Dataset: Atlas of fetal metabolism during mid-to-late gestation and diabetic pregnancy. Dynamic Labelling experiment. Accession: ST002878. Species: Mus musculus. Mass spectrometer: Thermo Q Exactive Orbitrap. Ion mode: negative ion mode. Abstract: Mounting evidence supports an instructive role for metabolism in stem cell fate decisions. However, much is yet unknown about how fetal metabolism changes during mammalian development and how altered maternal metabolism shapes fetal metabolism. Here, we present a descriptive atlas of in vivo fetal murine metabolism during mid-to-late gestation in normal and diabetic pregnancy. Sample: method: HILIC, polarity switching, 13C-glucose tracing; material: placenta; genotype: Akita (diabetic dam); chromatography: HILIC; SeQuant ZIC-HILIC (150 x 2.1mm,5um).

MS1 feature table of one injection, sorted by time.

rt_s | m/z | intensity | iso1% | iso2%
637 | 234.982 | 2.8e5 | 11 | -
637 | 213.001 | 2.5e5 | - | -
644 | 94.979 | 2.7e6 | - | -
647 | 338.988 | 1.6e6 | 9 | 4
647 | 345.008 | 2.6e5 | - | -
647 | 360.970 | 2.4e5 | - | -
647 | 341.998 | 2.2e5 | - | -
650 | 264.951 | 2.8e5 | - | -
657 | 166.053 | 1.6e6 | - | -
657 | 172.957 | 1.2e6 | - | -
668 | 94.979 | 2.8e6 | - | -
668 | 162.959 | 2.6e5 | - | -
681 | 194.905 | 3.9e6 | - | -
681 | 116.927 | 3.1e6 | - | -
681 | 521.981 | 9.0e5 | 11 | -
681 | 272.882 | 6.8e5 | - | -
681 | 195.905 | 6.2e5 | 7 | 3
681 | 579.025 | 3.1e5 | 15 | -
685 | 117.927 | 3.3e5 | 6 | -
685 | 131.081 | 2.3e5 | - | -
692 | 228.931 | 3.6e5 | - | -
695 | 172.957 | 1.6e6 | - | -
702 | 166.053 | 1.7e6 | - | -
715 | 166.053 | 1.7e6 | - | -
732 | 323.145 | 4.2e5 | 13 | -
742 | 94.979 | 2.9e6 | - | -
753 | 166.053 | 1.7e6 | - | -
756 | 320.061 | 8.9e5 | 12 | -
756 | 302.051 | 8.5e5 | 11 | -
756 | 240.050 | 3.0e5 | - | -
756 | 342.043 | 2.8e5 | - | -
766 | 162.959 | 2.5e5 | - | -
776 | 94.979 | 3.2e6 | 0 | -
779 | 145.097 | 5.3e6 | 7 | -
779 | 313.185 | 1.3e6 | 12 | 1
779 | 319.062 | 2.7e5 | - | -
779 | 185.089 | 2.6e5 | 6 | -
782 | 172.957 | 2.0e6 | - | -
808 | 232.924 | 4.4e5 | - | -
815 | 173.103 | 4.1e6 | 6 | -
815 | 131.081 | 1.6e6 | 5 | -
815 | 154.946 | 1.5e6 | - | -
815 | 195.085 | 4.7e5 | 7 | -
815 | 178.058 | 3.2e5 | 7 | -
828 | 166.053 | 1.8e6 | - | -
835 | 94.979 | 3.1e6 | 0 | -
871 | 187.119 | 4.9e5 | 7 | -
885 | 94.979 | 3.1e6 | - | -
885 | 166.053 | 1.7e6 | - | -
901 | 94.992 | 6.5e5 | - | -
948 | 94.979 | 3.1e6 | - | -
975 | 166.053 | 1.6e6 | - | -
1008 | 94.979 | 3.1e6 | - | -
1031 | 94.992 | 1.3e6 | - | -
1061 | 166.053 | 1.6e6 | - | -
1074 | 166.053 | 1.6e6 | - | -
1100 | 166.053 | 1.7e6 | - | -
1130 | 406.901 | 1.0e6 | 21 | 13
1133 | 94.992 | 1.7e6 | - | -
1136 | 328.924 | 5.4e5 | - | -
1149 | 94.979 | 3.1e6 | - | -
1152 | 94.992 | 1.8e6 | - | -
1152 | 166.053 | 1.7e6 | - | -
1156 | 170.995 | 2.4e5 | - | -
1159 | 314.885 | 2.6e5 | - | -
1188 | 118.008 | 2.2e5 | - | -
1195 | 166.053 | 1.8e6 | - | -
1211 | 254.918 | 2.4e5 | - | -
1214 | 94.979 | 3.1e6 | - | -
1214 | 94.992 | 1.9e6 | - | -
1234 | 94.992 | 1.9e6 | - | -
1234 | 166.053 | 1.8e6 | - | -
1266 | 172.969 | 4.3e5 | - | -
1276 | 166.053 | 1.9e6 | - | -
1279 | 154.958 | 8.3e5 | - | -
1298 | 94.992 | 2.0e6 | - | -
1298 | 250.947 | 4.2e5 | - | -
1328 | 94.992 | 1.9e6 | - | -
1344 | 166.053 | 2.0e6 | - | -
1344 | 120.971 | 3.8e5 | - | -
1354 | 166.053 | 2.1e6 | - | -
1360 | 125.034 | 2.9e5 | - | -
1371 | 122.034 | 5.0e5 | - | -
1371 | 347.884 | 4.8e5 | - | -
1371 | 824.722 | 4.6e5 | 10 | -
1371 | 930.686 | 3.2e5 | - | -
1371 | 137.034 | 2.6e5 | - | -
1371 | 95.024 | 2.3e5 | - | -
1371 | 144.974 | 2.2e5 | - | -
1371 | 559.812 | 2.2e5 | - | -
1371 | 92.024 | 2.2e5 | - | -
1374 | 162.959 | 1.5e7 | 1 | 1
1374 | 122.966 | 8.8e6 | 1 | 1
1374 | 188.938 | 5.5e6 | 2 | 1
1374 | 140.977 | 3.3e6 | 1 | 1
1374 | 400.866 | 3.3e6 | 5 | 2
1374 | 100.984 | 2.9e6 | 1 | 1
1374 | 206.949 | 1.9e6 | 2 | 2
1374 | 109.039 | 1.5e6 | 5 | -
1374 | 440.859 | 1.2e6 | 6 | 3
